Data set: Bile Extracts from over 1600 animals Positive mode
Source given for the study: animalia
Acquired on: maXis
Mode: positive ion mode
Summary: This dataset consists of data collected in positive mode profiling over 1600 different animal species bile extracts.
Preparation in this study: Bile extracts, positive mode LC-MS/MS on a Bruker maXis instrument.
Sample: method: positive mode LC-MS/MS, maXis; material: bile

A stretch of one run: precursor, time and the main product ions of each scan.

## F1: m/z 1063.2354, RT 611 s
strong (>30%): 226.9521 1061.2407 1063.2423
medium (5-30%): 135.0036 158.9626 294.9360 356.0676 362.9160 372.0948 995.7597 1061.0980
weak (<5%): 216.9199 352.9109 516.9236

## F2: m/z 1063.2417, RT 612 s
strong (>30%): 226.9520 1061.2378 1063.2437
medium (5-30%): 362.9279 430.9145 1061.0215
weak (<5%): 158.9637 167.0509 216.9198 299.0607 355.0636 357.0519 448.9374 498.9088

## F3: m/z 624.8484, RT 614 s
strong (>30%): 216.9226 226.9510 622.0253
medium (5-30%): 134.9982 158.9651 200.9506 218.9187 226.9110 301.1381 477.9962 540.0004 557.9850 621.9303 623.0271

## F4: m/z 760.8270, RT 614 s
strong (>30%): 216.9235 226.9513
medium (5-30%): 158.9622 190.9602 200.9526 218.8832 218.9224 284.9075 286.9729 294.9291 352.8741 362.9328 420.8851 438.2053

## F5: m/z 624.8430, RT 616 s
strong (>30%): 158.9640 216.9223 226.9499 622.0300
medium (5-30%): 135.0000 175.0362 200.9525 216.8749 218.9186 301.1271 477.9957 539.9927 558.0217 623.0221

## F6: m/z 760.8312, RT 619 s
strong (>30%): 216.9247 226.9518
medium (5-30%): 135.0057 158.9678 184.0619 200.9536 284.9012 294.9373 352.8979 354.9022 362.9217 362.9425 420.8770 437.1934

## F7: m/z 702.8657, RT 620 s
strong (>30%): 226.9507
medium (5-30%): 158.9647 227.9586 362.9243
weak (<5%): 159.9676 294.9398 364.9315 430.8995

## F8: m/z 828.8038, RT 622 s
strong (>30%): 226.9486
medium (5-30%): 158.9625 200.9512 216.9246 218.9185 270.9789 284.9033 294.9235 352.8881 362.9222 420.8852 422.8751 430.9073 490.8712

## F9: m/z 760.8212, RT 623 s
strong (>30%): 216.9196 226.9488
medium (5-30%): 135.0071 158.9602 200.9543 218.9172 270.9702 294.9346 336.9167 352.8628 352.8965 354.8920 362.9243 420.8694

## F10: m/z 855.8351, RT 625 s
strong (>30%): 226.9520
medium (5-30%): 158.9636 176.0732 200.9543 216.9182 244.9841 270.9769 294.9444 310.9233 362.9337 379.9193 396.9273 430.9044 853.1916

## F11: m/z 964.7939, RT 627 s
strong (>30%): 158.9657 226.9505
medium (5-30%): 135.0081 216.9223 218.9218 227.9533 352.8978 354.9027 362.9213 420.8864 422.8656 430.9127 490.8707 558.8587

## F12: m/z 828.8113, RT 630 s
strong (>30%): 216.9219 226.9493
medium (5-30%): 135.0063 158.9615 200.9481 218.9191 294.9416 352.8934 353.9101 354.8867 362.9245 420.8810 430.9041 624.8362

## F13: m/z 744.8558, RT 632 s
strong (>30%): 200.9524 226.9488 270.9778
medium (5-30%): 134.0207 135.0005 158.9612 216.9137 268.9470 336.9253 404.9164 421.2339 674.6088 678.4258 678.6016

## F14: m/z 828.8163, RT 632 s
strong (>30%): 216.9206 226.9489
medium (5-30%): 158.9647 200.9525 216.8842 218.9194 227.9505 270.9698 284.9078 294.9280 352.8954 354.8936 362.9289 420.8770

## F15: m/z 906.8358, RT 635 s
strong (>30%): 226.9539 362.9249
medium (5-30%): 158.9662 216.9277 294.9399 430.8709 430.9177 498.8895
weak (<5%): 226.9014 243.9469 406.9652 498.9242 566.8833 836.6372

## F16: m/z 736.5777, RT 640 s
strong (>30%): 668.5947 669.5977
medium (5-30%): 226.9469 670.6020
weak (<5%): 135.0015 158.9648 216.9233 270.9817 294.9380 669.4708 670.5242

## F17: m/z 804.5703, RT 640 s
strong (>30%): 668.5949 669.6018
medium (5-30%): 226.9526 670.6097
weak (<5%): 158.9599 200.9563 270.9823 362.9036

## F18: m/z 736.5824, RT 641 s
strong (>30%): 668.5955 669.5995
medium (5-30%): 226.9508 670.6044
weak (<5%): 158.9667 294.9374 668.4193

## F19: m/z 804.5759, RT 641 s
strong (>30%): 668.5946 669.5960
medium (5-30%): 226.9530 670.5697 670.5995
weak (<5%): 158.9647 184.0729 270.9798 671.6224

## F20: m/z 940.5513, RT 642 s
strong (>30%): 226.9510
medium (5-30%): 158.9637 294.9358 616.5689 668.5967 669.6118
weak (<5%): 200.9537 227.9567 362.9211 430.9116 668.4810 669.5037 670.6074 869.7129

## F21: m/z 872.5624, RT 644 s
strong (>30%): 158.9651 226.9510
medium (5-30%): 270.9722 668.5956 669.5872 868.6569 868.6946 869.6796 870.6979
weak (<5%): 200.9580 294.9373 430.9178 868.5900 869.6370

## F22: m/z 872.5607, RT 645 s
strong (>30%): 158.9629 226.9503
medium (5-30%): 200.9518 270.9762 294.9327 362.9259 430.9130 668.5868 669.6053 868.6804 869.6932
weak (<5%): 134.9997 406.9254 669.5314

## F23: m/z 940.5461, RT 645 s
strong (>30%): 226.9510
medium (5-30%): 158.9636 270.9723 294.9377 668.5870 669.6001
weak (<5%): 227.9520 352.8911 362.9211 396.9285 616.5596 868.7040 869.6379 869.7010

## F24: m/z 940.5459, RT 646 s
strong (>30%): 226.9489
medium (5-30%): 158.9632 226.9090 227.9528 362.9044 362.9269 668.5952 669.5920 868.6811
weak (<5%): 134.9999 270.9886 294.9389 616.5410 617.5798

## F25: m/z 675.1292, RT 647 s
strong (>30%): 200.9529 349.0591
medium (5-30%): 111.1137 134.9979 200.9193 226.9562 264.2359 270.0096 270.9568 270.9861 279.1044 336.9251 348.9548 671.6025

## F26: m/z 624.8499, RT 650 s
strong (>30%): 226.9521 622.0258
medium (5-30%): 158.9653 200.9580 216.9214 218.9254 264.2718 301.1110 301.1381 393.9705 540.0111 558.0278 621.9354 623.0356

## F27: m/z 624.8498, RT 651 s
strong (>30%): 226.9474 622.0339
medium (5-30%): 158.9540 158.9716 200.9507 216.9226 264.2665 301.1426 352.8931 477.9990 540.0029 623.0314
weak (<5%): 269.9188 287.9372

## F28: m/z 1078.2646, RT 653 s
strong (>30%): 226.9491 362.9288 1078.2708
medium (5-30%): 158.9649 165.0203 270.9759 294.9426 352.8979 430.9153 498.8634 498.9101 566.8818 668.5984 669.5892

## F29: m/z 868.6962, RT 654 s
strong (>30%): 158.9663 226.9512 868.6907
medium (5-30%): 135.0069 200.9517 226.9075 256.9470 270.9711 294.9371 336.9159 362.9260 430.9034 460.8740 498.9164

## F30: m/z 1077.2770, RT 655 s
strong (>30%): 226.9524 362.9198 430.9214
medium (5-30%): 135.0006 158.9653 200.9546 227.9511 270.9792 294.9004 294.9373 464.9023 498.8871 869.6677 1077.2827

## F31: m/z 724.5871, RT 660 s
strong (>30%): 656.5956
medium (5-30%): 132.9916 135.0051 158.9635 200.9541 202.9873 216.9186 226.9445 244.9747 270.9767 657.5845 658.5834 660.5859 685.4185

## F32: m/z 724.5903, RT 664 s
strong (>30%): 656.5922 657.6002
medium (5-30%): 135.0026 158.9611 216.9238 226.9499 227.9584 244.9796 270.9803 656.4769 658.6083 685.3473 685.4198 721.4730

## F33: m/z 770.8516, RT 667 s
strong (>30%): 226.9510
medium (5-30%): 158.9663 294.9406 362.9193 430.9118 631.5668
weak (<5%): 226.8676 227.9498 630.5731 632.5828

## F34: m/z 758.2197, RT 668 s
strong (>30%): 167.0524 216.9222 225.0386 226.9520 239.0960 299.0597 300.0578 359.0240
medium (5-30%): 149.0443 221.0861 355.0634 356.0692 415.0241 429.0832

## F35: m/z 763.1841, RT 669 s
strong (>30%): 226.9528 299.0604 630.5859 763.1734
medium (5-30%): 158.9649 167.0540 216.9267 300.0536 301.0609 356.0712 362.9340 417.0345 420.8809 631.5725

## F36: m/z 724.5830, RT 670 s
strong (>30%): 656.5969 657.5985
medium (5-30%): 135.0019 158.9638 177.0142 200.9215 216.9019 226.9503 243.9429 270.9825 383.0074 657.4665 658.6062 685.4327

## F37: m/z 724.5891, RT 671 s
strong (>30%): 226.9529 656.5960
medium (5-30%): 134.9905 158.9667 175.0404 270.9602 315.0006 656.4296 656.5273 657.5867 658.5901 685.3628 685.4356 686.4470

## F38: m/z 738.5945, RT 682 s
strong (>30%): 670.6070 671.6194
medium (5-30%): 135.0021 158.9576 200.9502 226.9488 670.4509 672.5972
weak (<5%): 132.9881 147.9972 226.8939 227.9651 301.1855 446.9592

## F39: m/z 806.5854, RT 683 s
strong (>30%): 226.9489 670.6114 671.6127
medium (5-30%): 158.9654 294.9348 430.9099 672.6230
weak (<5%): 180.9554 200.9403 216.9241 270.9800 362.9271 465.2124 467.0162

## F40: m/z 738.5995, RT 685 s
strong (>30%): 670.6075 671.6115
medium (5-30%): 226.9500 672.6024
weak (<5%): 158.9600 670.3982 670.4609 671.4724 673.6276

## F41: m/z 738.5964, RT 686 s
strong (>30%): 670.6115 671.6108
medium (5-30%): 226.9478 672.6145
weak (<5%): 671.4789

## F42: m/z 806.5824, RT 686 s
strong (>30%): 670.6082 671.6122
medium (5-30%): 672.6167
weak (<5%): 670.4142 672.5151

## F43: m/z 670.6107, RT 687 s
strong (>30%): 670.6105

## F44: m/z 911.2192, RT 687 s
strong (>30%): 911.2159
medium (5-30%): 167.0570 225.0429 239.0937 240.0938 299.0632 355.0687 356.0686 357.0710 359.0268 360.0281 429.0839 430.0899 431.0860

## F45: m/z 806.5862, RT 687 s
strong (>30%): 670.6109 671.6132
medium (5-30%): 672.6185
weak (<5%): 670.4465 673.6141

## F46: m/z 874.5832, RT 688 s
strong (>30%): 158.9648 226.9514
medium (5-30%): 670.6076 671.6147
weak (<5%): 158.9168 159.9734 227.9534 270.9710 670.5424 672.6241

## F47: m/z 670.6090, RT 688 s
strong (>30%): 670.6074

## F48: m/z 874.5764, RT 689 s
strong (>30%): 158.9646 226.9495
medium (5-30%): 670.6146 671.6125
weak (<5%): 159.9650 226.8819 227.9534 671.4818 672.5909 672.6246

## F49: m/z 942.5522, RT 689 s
strong (>30%): 158.9638 226.9506
medium (5-30%): 294.9366 670.6116 671.6180
weak (<5%): 226.8937 227.9542

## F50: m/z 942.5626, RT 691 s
strong (>30%): 158.9648 226.9514
medium (5-30%): 294.9335 670.6122 671.6163
weak (<5%): 227.9535

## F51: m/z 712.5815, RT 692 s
strong (>30%): 644.5981 645.5980
medium (5-30%): 646.6110
weak (<5%): 644.4279 644.4543 647.6097

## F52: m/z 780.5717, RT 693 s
strong (>30%): 644.5970 645.6009
medium (5-30%): 646.6077
weak (<5%): 644.3875 644.4363 645.5071 647.5937

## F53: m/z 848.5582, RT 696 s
strong (>30%): 158.9634 226.9507 644.5931
medium (5-30%): 644.5229 645.6005
weak (<5%): 159.9689 175.0376 226.8923 227.9552 299.0530 632.5588 645.5257 646.5574 646.6028

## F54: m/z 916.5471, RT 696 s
strong (>30%): 226.9507 913.2188 914.2202
medium (5-30%): 158.9655 644.5933 645.5980 912.2259
weak (<5%): 159.9629 227.9524 294.9366 644.5270 914.0889

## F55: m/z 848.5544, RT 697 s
strong (>30%): 158.9641 226.9497
medium (5-30%): 227.9507 644.5910 645.6034
weak (<5%): 135.0041 159.9758 160.9709 270.9760 644.4682 714.0231

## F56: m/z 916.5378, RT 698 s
strong (>30%): 158.9648 226.9495 913.2140 914.2201
medium (5-30%): 227.9559 294.9375 644.5891 645.6043 912.2051
weak (<5%): 294.8949 644.4676 913.0429

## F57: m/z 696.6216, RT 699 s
strong (>30%): 696.6290
medium (5-30%): 175.0463 286.9872 422.9747
weak (<5%): 337.2342

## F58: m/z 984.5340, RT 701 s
strong (>30%): 226.9523
medium (5-30%): 158.9641 294.9432 362.9332 644.5956 913.2196 914.2187
weak (<5%): 134.9983 200.9516 227.9507 290.9528 614.2118 645.5916 982.7261

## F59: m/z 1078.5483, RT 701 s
strong (>30%): 226.9505
medium (5-30%): 158.9660 294.9393 362.9258 430.9086
weak (<5%): 227.9576 294.8883 362.8735 364.9360 670.5914 671.6172

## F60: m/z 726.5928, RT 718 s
strong (>30%): 658.6058 659.6150
medium (5-30%): 191.0519 658.2534 658.5021 660.5237 660.6143 685.3979 685.4417 686.4427

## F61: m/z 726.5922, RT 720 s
strong (>30%): 658.6117 659.6138
medium (5-30%): 658.4954 659.5173 660.6185 685.4410
weak (<5%): 222.9678 249.9189 585.9291 658.4148 659.4833 680.5914 685.4115 686.4312

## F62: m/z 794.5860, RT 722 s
strong (>30%): 658.5997 659.6150
medium (5-30%): 658.4720 658.5150 659.5108 660.6255
weak (<5%): 149.0228 200.9485

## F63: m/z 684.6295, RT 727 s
strong (>30%): 684.6296
medium (5-30%): 200.9521 216.8988 226.9575 319.2245 349.0382
weak (<5%): 158.9446 216.9335 565.2977

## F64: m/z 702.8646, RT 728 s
strong (>30%): 158.9642 226.9520
medium (5-30%): 184.0749 335.2164 362.9191
weak (<5%): 146.9775 227.9407 294.9331 364.1428 430.9057 658.6085

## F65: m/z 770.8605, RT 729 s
strong (>30%): 226.9496
medium (5-30%): 158.9637 294.9019 294.9446 362.9201 430.9209
weak (<5%): 243.9360 290.9236 362.8778 401.0937 506.2089

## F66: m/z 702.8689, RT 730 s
strong (>30%): 158.9653 226.9515
medium (5-30%): 158.9364 184.0751 227.9472 294.9401
weak (<5%): 107.9699 200.9496 216.9209 226.8913 291.9068 294.8857 362.9134 430.9101

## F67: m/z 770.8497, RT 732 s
strong (>30%): 226.9502
medium (5-30%): 158.9609 294.9396 362.9248 430.9147
weak (<5%): 184.0712 227.9529 498.8986

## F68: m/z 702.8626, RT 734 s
strong (>30%): 226.9493
medium (5-30%): 158.9640 184.0718 362.9213 430.9084
weak (<5%): 227.9530 294.9336

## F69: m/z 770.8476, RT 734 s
strong (>30%): 226.9498
medium (5-30%): 158.9630 294.9398 362.9229 430.9095
weak (<5%): 226.8947 227.9581 498.9011

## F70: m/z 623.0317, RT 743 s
strong (>30%): 477.9876 540.0082 623.0319
medium (5-30%): 289.9500 331.9612 351.9397 393.9649 413.9835 415.9726 455.9785 457.9879 475.9955 541.0099 558.0153

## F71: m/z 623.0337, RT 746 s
strong (>30%): 477.9857 540.0056 623.0336
medium (5-30%): 331.9517 351.9587 393.9714 413.9734 415.9722 455.9863 457.9833 475.9966 539.9117 541.0031 558.0164

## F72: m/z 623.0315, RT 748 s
strong (>30%): 393.9716 477.9873 540.0049 623.0319
medium (5-30%): 331.9501 351.9513 413.9769 415.9655 455.9854 457.9886 475.9948 478.9646 541.0142 558.0167

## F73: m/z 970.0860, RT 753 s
strong (>30%): 349.0567 644.0126
medium (5-30%): 350.0575 367.0707 644.9844 645.0253
weak (<5%): 348.9322 349.9931 351.0664 353.9131 366.9922 622.0362 643.8876 835.1046

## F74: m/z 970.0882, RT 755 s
strong (>30%): 349.0561
medium (5-30%): 348.9829 350.0640 644.0157
weak (<5%): 350.0201 351.0788 367.0533 390.0721 622.0249 644.9540 644.9961 645.0248

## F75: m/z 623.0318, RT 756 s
strong (>30%): 477.9878 540.0060 623.0334
medium (5-30%): 289.9416 290.9252 331.9512 351.9597 393.9663 413.9750 415.9684 455.9854 475.9945 541.0010 558.0167

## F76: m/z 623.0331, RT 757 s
strong (>30%): 477.9875 540.0060 558.0190 623.0307
medium (5-30%): 289.9407 331.9531 351.9604 353.9579 393.9706 413.9767 415.9723 455.9872 475.9947 541.0059

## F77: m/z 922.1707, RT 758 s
strong (>30%): 301.1382
medium (5-30%): 302.1438 622.0336
weak (<5%): 303.1352 319.1536 643.9990

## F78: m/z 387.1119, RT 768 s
strong (>30%): 327.0756
medium (5-30%): 233.0389 251.0496 328.0783
weak (<5%): 152.0633 153.0716 183.0737 301.1404 307.9336 313.0213 329.0130

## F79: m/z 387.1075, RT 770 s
strong (>30%): 327.0778
medium (5-30%): 153.0721 214.9962 230.9549 233.0316 251.0524 328.0789
weak (<5%): 108.9507 207.9562 229.0974 232.9714 233.0079 234.0340 310.0703

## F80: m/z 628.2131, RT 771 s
strong (>30%): 301.1396
medium (5-30%): 302.1436 303.1474 349.0511 625.0470
weak (<5%): 302.0967 350.0482 428.1625 444.9841 479.2041 499.7784 625.0145

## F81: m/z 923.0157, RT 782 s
strong (>30%): 301.1387
medium (5-30%): 302.0895 302.1395 644.0181 923.0184
weak (<5%): 303.1476 319.1525 622.0293

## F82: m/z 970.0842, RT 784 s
strong (>30%): 349.0558 644.0173
medium (5-30%): 350.0638 351.0638 645.0087
weak (<5%): 166.0503 181.0255 348.9668 367.0679 368.0478 598.7571 622.0350

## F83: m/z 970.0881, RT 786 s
strong (>30%): 349.0582 644.0213
medium (5-30%): 350.0624 367.0689 643.9294 645.0157
weak (<5%): 348.9445 349.1214 351.0456 621.9796 646.0266 729.9337 736.9714 756.6116

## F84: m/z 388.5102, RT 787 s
strong (>30%): 327.0777
medium (5-30%): 327.0156 328.0788 349.0633
weak (<5%): 149.0319 152.0661 153.0656 229.1077 233.0345 234.0133 329.0713 369.8397

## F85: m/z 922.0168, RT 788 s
strong (>30%): 301.1384 922.0217
medium (5-30%): 302.1437 303.1428 644.0035
weak (<5%): 674.7621 722.8235

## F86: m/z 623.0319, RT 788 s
strong (>30%): 477.9888 540.0059 558.0191 623.0331
medium (5-30%): 289.9411 331.9512 351.9592 393.9715 413.9749 415.9721 455.9855 457.9809 475.9927 541.0059

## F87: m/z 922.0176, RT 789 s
strong (>30%): 301.1413 922.0142
medium (5-30%): 302.1444 644.0262
weak (<5%): 302.0773 319.1677 342.1292 349.0536 595.8658 643.9864 789.9495 791.0115

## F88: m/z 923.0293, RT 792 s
strong (>30%): 301.1385
medium (5-30%): 302.0977 302.1441 644.0089 923.0229
weak (<5%): 301.0620 342.1730 744.8442 921.4730

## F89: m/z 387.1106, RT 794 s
strong (>30%): 327.0732
medium (5-30%): 152.0598 153.0709 233.0347 251.0472 328.0806
weak (<5%): 216.0341 228.0884 229.0941 234.0047 272.9236 326.8371 327.9792 329.0870

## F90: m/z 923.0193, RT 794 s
strong (>30%): 301.1400
medium (5-30%): 301.0475 302.1367 643.9992

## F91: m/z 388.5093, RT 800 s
strong (>30%): 327.0785
medium (5-30%): 153.0690 229.0976 233.0402 251.0496 328.0478 328.0827 329.0852
weak (<5%): 152.0677 175.0233 215.0169 252.0550 264.9866 349.0629
